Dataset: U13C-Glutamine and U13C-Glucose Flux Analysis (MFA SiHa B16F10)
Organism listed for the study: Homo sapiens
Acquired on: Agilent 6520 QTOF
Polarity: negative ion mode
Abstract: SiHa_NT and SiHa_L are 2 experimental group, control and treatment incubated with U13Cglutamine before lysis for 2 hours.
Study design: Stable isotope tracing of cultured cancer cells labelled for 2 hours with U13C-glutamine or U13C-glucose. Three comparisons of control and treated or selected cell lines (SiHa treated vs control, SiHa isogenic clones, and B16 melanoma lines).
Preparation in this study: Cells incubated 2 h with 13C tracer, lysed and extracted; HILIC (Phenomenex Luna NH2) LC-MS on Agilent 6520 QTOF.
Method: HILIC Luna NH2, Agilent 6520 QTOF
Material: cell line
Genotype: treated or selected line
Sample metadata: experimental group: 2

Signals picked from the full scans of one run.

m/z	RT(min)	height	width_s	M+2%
608.353	26.97	1.2e3	19	-
637.358	26.97	1.0e3	10	-
519.319	26.99	1.2e3	5	-
727.379	26.99	1.2e3	25	79
210.923	27.00	1.6e3	13	-
268.157	27.00	1.5e3	18	-
659.368	27.00	1.2e3	6	-
675.370	27.02	1.2e3	21	-
511.306	27.02	1.2e3	5	-
477.286	27.02	1.1e3	19	-
215.914	27.02	1.1e3	32	-
633.358	27.02	1.1e3	30	-
686.369	27.02	1.0e3	20	-
645.357	27.04	1.3e3	45	-
626.341	27.04	1.2e3	12	-
669.370	27.04	1.2e3	42	-
171.138	27.04	1.1e3	13	-
658.352	27.04	1.1e3	11	-
217.104	27.04	1.0e3	20	-
777.382	27.04	1.0e3	20	-
699.387	27.05	2.1e3	42	66
715.378	27.05	1.5e3	34	86
519.328	27.05	1.4e3	56	-
657.354	27.05	1.2e3	33	-
685.365	27.05	1.2e3	25	-
493.306	27.05	1.0e3	25	-
473.289	27.07	2.0e3	52	-
270.880	27.07	1.3e3	7	-
487.291	27.07	1.1e3	17	-
642.339	27.07	1.0e3	17	-
489.293	27.09	1.4e3	28	-
659.356	27.09	1.4e3	8	-
446.269	27.09	1.1e3	7	-
195.024	27.10	1.5e3	6	-
673.367	27.10	1.4e3	50	-
644.351	27.10	1.1e3	23	-
334.146	27.12	1.4e3	42	-
737.371	27.12	1.3e3	19	-
176.936	27.12	1.3e3	8	-
486.969	27.12	1.1e3	20	-
350.025	27.12	1.0e3	24	-
236.179	27.14	2.7e3	13	-
475.303	27.14	2.7e3	65	-
193.056	27.14	1.8e3	55	-
196.995	27.14	1.7e3	38	-
261.129	27.14	1.5e3	25	-
491.297	27.14	1.5e3	34	-
418.249	27.14	1.4e3	30	-
983.002	27.14	1.4e3	50	-
380.975	27.14	1.3e3	5	-
659.363	27.14	1.2e3	17	-
427.003	27.15	2.9e3	19	28
330.995	27.15	2.8e3	103	-
607.381	27.15	2.4e3	38	-
643.365	27.15	2.0e3	42	-
591.335	27.15	1.3e3	35	-
315.254	27.15	1.2e3	14	-
609.357	27.15	1.2e3	28	-
363.203	27.15	1.1e3	12	-
432.264	27.17	2.5e3	92	-
177.042	27.17	2.0e3	18	-
199.172	27.17	1.8e3	19	-
444.973	27.17	1.5e3	22	-
675.377	27.17	1.1e3	7	-
408.992	27.19	2.7e3	20	-
269.214	27.19	1.4e3	17	-
347.207	27.19	1.2e3	17	-
483.307	27.19	1.2e3	46	-
462.287	27.19	1.1e3	8	-
195.030	27.20	2.1e3	14	-
494.966	27.20	1.6e3	23	-
617.355	27.20	1.4e3	47	-
735.372	27.20	1.3e3	34	-
350.099	27.20	1.3e3	7	-
461.290	27.22	2.4e3	76	-
459.307	27.22	2.4e3	67	-
168.965	27.22	1.7e3	126	-
448.268	27.22	1.6e3	88	-
404.233	27.22	1.6e3	76	-
449.289	27.24	2.6e3	46	-
193.058	27.24	2.0e3	21	-
406.243	27.24	1.7e3	22	-
254.908	27.24	1.5e3	55	-
430.973	27.24	1.4e3	25	-
465.286	27.24	1.3e3	23	-
390.250	27.24	1.3e3	34	-
460.300	27.24	1.2e3	21	-
434.281	27.24	1.2e3	23	-
295.160	27.25	1.8e3	22	-
325.031	27.25	1.8e3	25	-
94.040	27.25	1.7e3	20	-
288.911	27.25	1.6e3	18	-
261.131	27.25	1.5e3	6	-
494.295	27.25	1.2e3	10	-
236.175	27.27	1.5e3	13	-
323.191	27.27	1.5e3	21	-
435.275	27.27	1.3e3	18	-
462.281	27.27	1.2e3	23	-
239.063	27.27	1.0e3	20	-
228.206	27.29	2.5e3	17	-
